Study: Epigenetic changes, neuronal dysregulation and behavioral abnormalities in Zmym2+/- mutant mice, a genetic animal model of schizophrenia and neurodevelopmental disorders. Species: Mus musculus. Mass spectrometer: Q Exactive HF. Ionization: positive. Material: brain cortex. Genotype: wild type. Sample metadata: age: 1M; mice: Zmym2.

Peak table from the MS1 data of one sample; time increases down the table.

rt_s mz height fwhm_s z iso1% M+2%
575 134.045 2.9e5 10 - - -
575 100.076 2.2e6 1 - - -
575 170.033 4.2e5 3 - - -
575 129.103 2.7e5 2 - - -
576 189.135 2.7e6 3 1 7 -
576 169.095 3.5e5 5 - - -
576 84.081 1.5e6 2 - - -
576 158.027 5.4e5 4 - - -
576 118.065 3.0e5 16 - - -
576 86.060 2.6e5 8 - - -
577 123.056 3.5e5 10 - - -
577 231.065 2.6e5 6 1 11 -
577 247.167 2.6e6 12 - - -
577 170.033 5.2e5 3 - - -
577 129.103 4.6e5 2 - - -
577 72.081 2.5e6 1 - - -
577 89.107 1.4e6 2 - - -
578 176.123 1.1e6 2 - - -
578 131.090 4.1e5 1 - - -
578 72.081 2.8e6 1 1 5 -
578 89.107 1.5e6 5 1 6 -
578 84.960 7.9e5 5 - - -
579 156.077 1.2e6 2 - - -
579 204.123 4.6e5 2 - - -
579 170.033 4.3e5 4 - - -
579 148.061 5.5e5 4 - - -
579 143.997 2.9e5 3 - - -
579 203.150 2.7e5 5 1 11 -
579 100.076 2.2e6 6 - - -
579 118.087 2.0e6 4 - - -
579 146.165 3.3e5 9 - - -
580 104.071 4.3e5 3 - - -
580 189.135 1.5e6 2 - - -
581 100.076 2.2e6 1 - - -
581 125.987 2.9e6 1 - - -
581 124.087 1.1e6 1 - - -
582 189.135 7.1e5 3 - - -
582 100.076 2.2e6 1 - - -
582 158.027 5.0e5 8 - - -
582 148.117 3.7e5 2 - - -
583 74.097 1.5e6 2 - - -
583 118.087 1.7e6 2 - - -
583 89.107 6.7e5 1 - - -
583 176.123 4.8e5 1 - - -
583 104.071 4.7e5 4 - - -
583 84.960 6.5e5 13 - - -
585 72.081 8.6e5 1 - - -
585 229.155 2.0e6 6 1 13 1
585 148.061 5.3e5 6 - - -
585 118.065 2.7e5 3 - - -
585 191.139 7.8e5 6 - - -
585 123.056 3.2e5 3 - - -
586 74.097 1.4e6 1 - - -
586 100.076 2.0e6 1 - - -
587 74.097 1.4e6 2 - - -
587 104.071 4.1e5 8 - - -
587 124.087 1.2e6 2 - - -
587 100.076 2.1e6 1 - - -
587 118.087 1.5e6 4 - - -
587 125.987 2.6e6 2 - - -
588 100.076 2.1e6 4 - - -
588 74.097 1.4e6 2 - - -
588 147.113 1.3e6 3 - - -
588 162.113 1.2e6 1 - - -
588 72.081 5.5e5 5 - - -
588 124.087 1.1e6 2 - - -
589 247.167 2.2e6 4 - - -
590 118.087 1.4e6 3 - - -
590 74.097 1.4e6 4 - - -
590 144.102 6.5e5 5 1 7 -
591 125.987 2.5e6 3 - - -
591 148.061 4.9e5 2 - - -
591 126.103 1.1e6 1 - - -
591 203.150 3.2e5 1 - - -
593 175.119 2.8e6 2 - - -
593 167.013 1.4e6 2 - - -
593 118.087 1.3e6 5 - - -
593 142.027 1.0e6 2 - - -
593 100.076 2.1e6 3 - - -
594 161.129 1.2e6 2 - - -
594 125.987 2.2e6 1 - - -
594 130.086 3.0e5 4 - - -
594 167.013 1.5e6 9 - - -
595 74.096 1.3e6 2 - - -
595 161.129 2.2e6 2 - - -
595 118.065 2.5e5 2 - - -
595 203.150 2.9e6 6 1 9 -
595 125.987 2.4e6 2 - - -
595 247.167 2.1e6 5 - - -
595 162.113 8.7e5 2 - - -
595 148.061 4.7e5 2 - - -
596 132.077 2.3e6 2 - - -
596 158.027 4.8e5 9 - - -
596 132.077 2.1e6 1 - - -
596 118.087 1.2e6 1 - - -
597 100.076 2.1e6 5 - - -
597 74.096 1.4e6 1 - - -
597 130.086 2.9e5 12 - - -
597 74.096 1.3e6 2 - - -
597 216.085 4.8e5 3 - - -
598 247.167 2.1e6 1 - - -
598 161.129 2.0e6 3 - - -
598 118.087 1.3e6 2 - - -
598 162.113 7.8e5 1 - - -
598 147.113 6.3e5 3 - - -
598 148.061 4.5e5 3 - - -
598 125.987 2.3e6 3 - - -
598 132.077 2.2e6 1 - - -
598 198.185 1.8e6 24 - - -
598 126.103 1.8e6 1 - - -
598 265.112 1.5e6 1 - - -
598 123.056 3.2e5 7 - - -
598 100.076 2.2e6 1 - - -
599 114.066 1.2e6 21 - - -
599 124.087 1.1e6 8 - - -
599 147.113 6.6e5 1 - - -
599 104.071 4.2e5 6 - - -
599 189.171 3.3e5 2 1 9 -
599 132.077 2.4e6 2 - - -
599 175.119 2.4e6 17 - - -
599 100.076 2.2e6 5 - - -
599 126.103 1.4e6 3 - - -
599 118.087 1.2e6 3 - - -
599 84.960 5.2e5 5 - - -
599 174.160 2.9e5 8 1 12 -
599 74.096 1.4e6 6 - - -
599 118.065 2.7e5 4 - - -
600 125.987 2.2e6 5 - - -
601 122.072 7.9e5 1 - - -
601 147.113 5.6e5 10 - - -
601 158.027 4.7e5 3 - - -
601 196.170 1.1e6 5 - - -
601 123.056 3.1e5 3 - - -
601 144.048 3.0e5 6 - - -
601 118.065 2.7e5 2 - - -
602 122.072 8.3e5 3 1 6 3
602 161.129 7.5e5 4 - - -
602 231.116 5.3e5 32 - - -
602 204.154 3.1e5 6 - - -
602 148.060 4.4e5 4 - - -
602 146.165 3.6e5 23 - - -
603 100.076 2.2e6 2 - - -
603 162.113 5.4e5 2 - - -
603 84.960 5.1e5 16 - - -
603 118.065 3.0e5 1 - - -
603 188.176 8.2e5 3 - - -
603 158.027 5.4e5 2 - - -
603 156.077 1.5e6 1 - - -
603 125.986 2.1e6 1 - - -
604 100.076 2.0e6 2 - - -
604 148.061 4.2e5 4 - - -
604 162.113 5.6e5 5 - - -
604 110.071 3.2e5 2 - - -
605 132.077 2.3e6 2 - - -
605 123.056 3.2e5 4 - - -
605 104.107 4.5e5 3 - - -
605 118.065 2.8e5 4 - - -
605 100.076 2.1e6 2 - - -
606 170.093 6.5e5 3 - - -
606 125.987 1.9e6 1 - - -
606 110.071 5.0e5 2 - - -
606 157.080 4.5e5 4 - - -
606 223.119 3.4e5 5 1 12 -
606 100.076 2.2e6 1 - - -
606 170.093 8.0e5 4 - - -
606 263.111 3.2e5 6 1 12 -
606 279.085 3.2e5 6 - - -
607 132.077 2.6e6 2 1 5 -
607 158.027 4.6e5 2 - - -
607 125.987 2.0e6 2 - - -
607 198.185 1.9e6 16 - - -
607 74.097 1.3e6 5 - - -
607 110.071 4.2e5 1 - - -
608 148.061 4.1e5 2 - - -
608 132.077 2.4e6 3 - - -
608 124.087 1.0e6 2 - - -
608 104.071 4.3e5 13 - - -
608 196.170 1.1e6 11 - - -
608 241.154 9.4e5 1 - - -
608 104.107 4.3e5 3 - - -
608 449.624 3.5e5 7 3 79 -
609 132.077 2.3e6 1 - - -
609 247.167 2.0e6 4 - - -
609 124.087 1.0e6 2 - - -
609 189.179 2.9e5 3 - - -
609 148.061 4.0e5 3 - - -
609 123.056 2.9e5 2 - - -
610 132.077 2.1e6 2 - - -
610 125.987 1.9e6 2 - - -
610 216.085 4.8e5 16 - - -
610 74.096 1.3e6 1 - - -
611 241.155 2.6e6 2 - - -
611 125.987 1.8e6 2 - - -
611 162.113 4.4e5 1 - - -
611 247.166 1.9e6 4 - - -
611 124.087 1.0e6 3 - - -
612 104.107 4.1e5 4 - - -
612 148.060 4.1e5 3 - - -
612 118.065 2.8e5 8 - - -
613 162.113 4.4e5 3 - - -
613 100.076 2.2e6 2 - - -
613 74.096 1.2e6 3 - - -
613 118.086 1.1e6 2 - - -
613 242.158 4.5e5 39 - - -
614 132.077 1.5e6 2 - - -
614 125.987 1.8e6 2 - - -
614 144.102 1.1e6 2 - - -
614 118.087 1.1e6 4 - - -
615 100.076 2.1e6 3 - - -
615 148.061 3.9e5 3 - - -
615 123.056 3.1e5 3 - - -
615 104.107 3.4e5 2 - - -
615 156.077 3.4e5 2 - - -
615 247.167 1.9e6 6 - - -
615 144.102 1.5e6 1 - - -
615 72.081 3.1e5 9 - - -
616 144.102 1.6e6 5 1 7 -
617 124.087 1.1e6 5 - - -
617 104.107 3.5e5 3 - - -
617 74.097 1.2e6 2 - - -
617 196.170 1.1e6 9 - - -
618 125.987 1.8e6 2 - - -
618 118.065 2.6e5 3 - - -
618 125.987 1.8e6 6 - - -
618 74.097 1.2e6 4 - - -
618 148.061 4.0e5 3 - - -
619 100.076 2.2e6 3 - - -
619 132.077 1.4e6 1 - - -
619 124.087 1.0e6 2 - - -
619 162.113 3.6e5 2 - - -
619 198.185 1.8e6 9 - - -
620 158.027 5.1e5 20 - - -
621 124.087 9.6e5 1 - - -
621 247.167 1.8e6 12 - - -
621 132.077 1.3e6 3 - - -
621 464.299 4.6e5 6 3 58 -
621 162.113 3.2e5 2 - - -
621 199.189 2.6e5 1 - - -
621 167.013 1.1e6 2 - - -
621 124.087 1.0e6 7 - - -
621 146.165 5.6e5 17 - - -
621 104.071 3.8e5 15 - - -
622 148.060 3.7e5 1 - - -
622 123.056 3.0e5 1 - - -
624 100.076 2.0e6 2 - - -
624 84.960 4.1e5 17 - - -
624 148.061 3.7e5 3 - - -
624 74.097 1.1e6 2 - - -
624 118.065 2.9e5 9 - - -
625 125.987 1.6e6 6 - - -
625 74.097 1.2e6 4 - - -
625 399.144 1.1e6 9 1 17 2
625 104.107 3.0e5 3 - - -
626 118.087 1.1e6 3 - - -
626 132.077 1.3e6 2 - - -
627 144.102 2.7e5 1 - - -
627 100.076 2.1e6 1 - - -
628 74.097 1.1e6 1 - - -
629 132.077 1.2e6 4 - - -
629 175.119 3.6e5 5 - - -
629 144.102 2.6e5 2 - - -
629 196.170 1.0e6 6 - - -
629 123.056 3.0e5 2 - - -
629 198.185 1.9e6 6 - - -
629 125.987 1.6e6 2 - - -
629 146.165 6.2e5 7 - - -
630 100.076 2.1e6 3 - - -
630 175.144 5.5e5 1 - - -
630 167.013 8.6e5 2 - - -
631 100.076 2.0e6 1 - - -
631 158.027 4.7e5 2 - - -
631 241.155 2.7e6 9 - - -
631 100.076 2.2e6 1 - - -
631 198.185 1.8e6 4 - - -
631 118.087 1.1e6 2 - - -
631 196.170 1.0e6 4 - - -
631 124.087 9.5e5 4 - - -
632 229.155 5.7e5 2 - - -
632 175.144 1.6e6 4 1 8 -
632 161.129 1.1e6 2 - - -
632 252.144 3.7e5 4 1 12 -
633 148.061 3.4e5 4 - - -
633 478.975 4.2e5 8 3 71 -
633 175.119 2.9e5 1 - - -
633 229.155 8.8e5 2 1 13 -
634 74.097 1.1e6 2 - - -
635 198.186 1.8e6 2 - - -
635 125.987 1.4e6 1 - - -
635 158.027 5.0e5 7 - - -
635 148.061 3.4e5 3 - - -
635 74.097 1.1e6 2 - - -
635 229.155 1.0e6 3 - - -
635 123.056 3.3e5 4 - - -
635 196.170 1.0e6 2 - - -
635 247.166 1.7e6 2 - - -
635 124.087 9.2e5 3 - - -
636 100.076 2.2e6 1 - - -
636 125.987 1.5e6 3 - - -
636 132.077 1.1e6 3 - - -
636 118.065 2.8e5 6 - - -
637 247.166 1.6e6 2 - - -
637 198.124 3.8e5 4 - - -
637 125.987 1.5e6 2 - - -
637 74.097 1.1e6 1 - - -
637 132.077 1.0e6 1 - - -
637 104.107 2.8e5 3 - - -
638 161.129 1.0e6 1 - - -
638 113.108 4.4e5 2 - - -
639 148.061 3.5e5 12 - - -
639 74.097 1.1e6 2 - - -
639 175.119 3.8e5 3 - - -
639 123.056 3.0e5 2 - - -
640 241.155 2.4e6 3 - - -
640 100.076 2.3e6 5 - - -
640 247.167 1.7e6 4 - - -
640 161.129 1.4e6 3 - - -
640 118.086 1.1e6 3 - - -
640 125.987 1.6e6 3 - - -
640 146.165 1.1e6 11 - - -
640 196.170 1.1e6 6 - - -
640 113.107 7.5e5 2 - - -
640 104.071 3.8e5 3 - - -
640 198.185 1.9e6 5 - - -
640 132.077 1.7e6 4 - - -
640 124.087 8.8e5 2 - - -
641 113.107 7.7e5 4 - - -
641 142.026 3.7e5 8 - - -
641 259.107 4.3e5 2 - - -
642 196.170 1.1e6 3 - - -
642 104.107 2.5e6 3 - - -
642 241.155 2.2e6 2 - - -
642 247.167 1.6e6 3 - - -
642 125.987 1.5e6 6 - - -
642 260.114 2.1e6 6 - - -
642 124.087 8.5e5 2 - - -
642 184.073 4.2e5 6 - - -
643 100.076 2.1e6 1 1 7 -
643 259.107 6.8e5 4 - - -
643 277.084 3.2e5 5 - - -
643 132.077 9.9e5 1 - - -
643 534.187 3.0e5 3 2 47 -
643 104.107 2.8e6 3 - - -
643 100.076 2.3e6 3 1 7 -
643 198.185 1.9e6 5 - - -
643 553.169 1.0e6 5 - - -
643 125.000 4.9e5 5 - - -
643 405.635 3.8e5 4 - - -
643 118.065 3.4e5 9 - - -
644 216.086 5.4e5 33 - - -
644 794.297 3.3e5 3 1 22 -
645 100.076 2.3e6 2 - - -
645 146.165 1.3e6 4 - - -
645 132.077 1.3e6 1 - - -
645 196.170 1.1e6 1 - - -
645 124.087 9.3e5 3 - - -
645 231.116 6.1e5 81 - - -
645 118.087 1.0e6 2 - - -
645 199.189 2.6e5 12 1 14 -
645 167.013 8.9e5 3 - - -
645 84.960 4.0e5 8 - - -
646 493.651 5.8e5 7 - - -
646 158.027 6.5e5 8 - - -
646 241.130 5.2e5 6 - - -
646 196.170 1.1e6 2 - - -
646 493.985 4.1e5 6 - - -
646 104.071 3.4e5 5 - - -
647 247.167 1.7e6 9 - - -
647 132.077 1.5e6 3 - - -
647 104.107 1.3e6 2 - - -
647 100.076 2.3e6 2 - - -
647 118.087 1.1e6 6 - - -
647 196.170 1.0e6 2 - - -
647 124.087 9.6e5 2 - - -
647 104.071 3.9e5 1 1 6 -
647 141.000 3.0e5 8 - - -
648 241.155 2.6e6 6 - - -
648 146.165 2.2e6 3 - - -
648 114.066 1.2e6 2 - - -
648 175.119 3.7e5 2 - - -
648 167.013 8.8e5 82 - - -
648 74.097 1.1e6 4 - - -
648 124.087 8.9e5 2 - - -
648 146.165 2.7e6 1 - - -
648 161.129 8.9e5 2 - - -
649 84.960 3.6e5 12 - - -
649 100.076 2.2e6 5 - - -
650 125.987 1.5e6 4 - - -
650 132.077 1.2e6 2 - - -
650 114.067 9.9e5 10 - - -
650 104.071 3.4e5 19 - - -
650 175.119 2.7e5 2 - - -
651 100.076 2.1e6 2 - - -
651 124.087 8.9e5 2 - - -
651 233.150 7.7e5 2 - - -
651 123.056 3.3e5 4 - - -
651 216.086 4.9e5 7 - - -
652 74.096 1.1e6 2 - - -
652 148.060 2.8e5 1 - - -
653 124.087 8.3e5 2 - - -
653 148.061 2.9e5 2 - - -
